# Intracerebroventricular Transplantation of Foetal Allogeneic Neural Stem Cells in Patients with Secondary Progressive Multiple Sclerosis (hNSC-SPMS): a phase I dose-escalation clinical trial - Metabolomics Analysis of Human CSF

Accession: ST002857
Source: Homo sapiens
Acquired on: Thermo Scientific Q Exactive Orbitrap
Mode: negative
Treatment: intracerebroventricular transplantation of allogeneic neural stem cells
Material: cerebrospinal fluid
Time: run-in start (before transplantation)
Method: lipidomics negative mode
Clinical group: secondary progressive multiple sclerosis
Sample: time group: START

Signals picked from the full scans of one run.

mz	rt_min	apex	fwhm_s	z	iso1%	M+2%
223.3758	4.51	1.8e4	6	-	-	-
455.1658	4.51	1.5e4	33	-	-	-
265.9475	4.51	1.4e4	59	-	-	-
290.9695	4.51	1.4e4	21	-	-	-
193.8538	4.51	1.1e4	31	-	-	-
373.0636	4.51	9.5e3	17	-	-	-
429.1244	4.51	9.0e3	11	-	-	-
337.9454	4.51	8.6e3	4	-	-	-
222.6787	4.52	1.4e4	2	-	-	-
213.9259	4.52	1.2e4	27	-	-	-
169.0863	4.52	8.1e3	13	-	-	-
167.0194	4.52	7.9e3	4	-	-	-
469.0299	4.53	3.1e4	27	-	-	-
326.1882	4.53	1.7e4	73	-	-	-
633.0363	4.53	1.5e4	26	-	-	-
205.0900	4.53	1.4e4	63	-	-	-
196.0975	4.53	7.4e3	5	-	-	-
206.0934	4.53	6.8e3	3	-	-	-
156.9900	4.53	9.8e3	16	-	-	-
220.0139	4.53	9.7e3	13	-	-	-
277.1846	4.54	9.1e4	67	-	-	-
155.9103	4.54	3.6e4	59	-	-	-
210.9311	4.54	3.3e4	32	-	-	-
293.1802	4.54	2.2e4	63	-	-	-
567.2974	4.54	1.8e4	32	-	-	-
181.0534	4.54	1.6e4	35	-	-	-
307.1949	4.54	1.2e4	54	-	-	-
165.1025	4.54	9.7e3	8	-	-	-
238.9483	4.54	8.8e3	9	-	-	-
208.1088	4.54	8.4e3	7	-	-	-
365.0321	4.54	8.4e3	3	-	-	-
339.3272	4.54	8.3e3	8	-	-	-
441.2534	4.54	8.1e3	2	-	-	-
209.0930	4.54	7.9e3	4	-	-	-
215.0926	4.54	7.8e3	3	-	-	-
199.0973	4.54	7.6e3	8	-	-	-
135.0441	4.54	7.0e3	2	-	-	-
526.2534	4.55	6.9e4	64	-	-	-
413.1553	4.55	5.5e4	39	-	-	-
437.2092	4.55	3.8e4	58	-	-	-
200.9042	4.55	1.7e4	59	-	-	-
165.0582	4.55	1.7e4	66	-	-	-
353.2006	4.55	1.0e4	12	-	-	-
159.9781	4.55	9.6e3	9	-	-	-
231.1432	4.55	9.3e3	4	-	-	-
131.0702	4.55	7.6e3	3	-	-	-
245.9840	4.55	7.4e3	11	-	-	-
301.1450	4.56	6.2e4	73	1	24	-
477.2140	4.56	3.8e4	62	-	-	-
731.0134	4.56	1.3e4	25	-	-	-
574.1105	4.56	1.2e4	27	-	-	-
360.9773	4.56	9.0e3	20	-	-	-
672.1014	4.56	8.7e3	8	-	-	-
859.7076	4.56	8.3e3	7	-	-	-
292.0258	4.56	8.2e3	2	-	-	-
615.2969	4.56	9.7e3	7	-	-	-
231.0905	4.56	7.8e3	4	-	-	-
312.1727	4.57	1.6e4	68	-	-	-
273.9790	4.57	1.4e4	36	-	-	-
207.1387	4.57	9.4e3	11	-	-	-
200.1288	4.57	7.8e3	4	-	-	-
339.2005	4.58	4.4e4	71	-	-	-
455.2024	4.58	1.3e4	31	-	-	-
425.2767	4.58	1.0e4	24	-	-	-
183.1021	4.58	1.0e4	11	-	-	-
448.0650	4.58	9.2e3	11	-	-	-
292.0620	4.58	9.0e3	8	-	-	-
144.8654	4.58	7.3e3	5	-	-	-
761.3915	4.58	2.1e4	28	-	-	-
376.1856	4.58	1.8e4	35	-	-	-
171.0768	4.58	8.8e3	12	-	-	-
167.8336	4.59	1.6e4	40	-	-	-
257.1761	4.59	6.8e3	4	-	-	-
305.2161	4.60	2.1e4	65	-	-	-
414.1587	4.60	1.8e4	28	-	-	-
243.1796	4.60	9.3e3	10	-	-	-
227.1078	4.61	4.4e4	73	-	-	-
715.0395	4.61	1.1e4	5	-	-	-
282.2525	4.61	8.1e3	2	-	-	-
279.2335	4.61	7.5e3	4	-	-	-
200.1734	4.62	9.1e3	8	-	-	-
225.1858	4.62	8.3e3	3	-	-	-
167.0193	4.62	7.7e3	2	-	-	-
179.9550	4.62	3.4e4	42	-	-	-
233.1547	4.62	1.2e4	15	-	-	-
454.2090	4.62	1.2e4	27	-	-	-
187.1083	4.62	8.0e3	3	-	-	-
224.1290	4.62	7.9e3	6	-	-	-
159.9046	4.62	7.4e3	5	-	-	-
375.1819	4.63	6.9e4	71	-	-	-
216.8804	4.63	2.5e4	32	-	-	-
413.2226	4.63	8.2e3	6	-	-	-
270.2526	4.63	8.1e3	6	-	-	-
421.1875	4.64	5.2e4	79	-	-	-
554.3469	4.64	8.0e3	3	-	-	-
719.3449	4.65	1.5e4	35	-	-	-
191.0821	4.65	7.3e3	3	-	-	-
236.9852	4.65	6.9e3	3	-	-	-
649.0104	4.65	1.6e4	29	-	-	-
664.9843	4.65	9.8e3	5	-	-	-
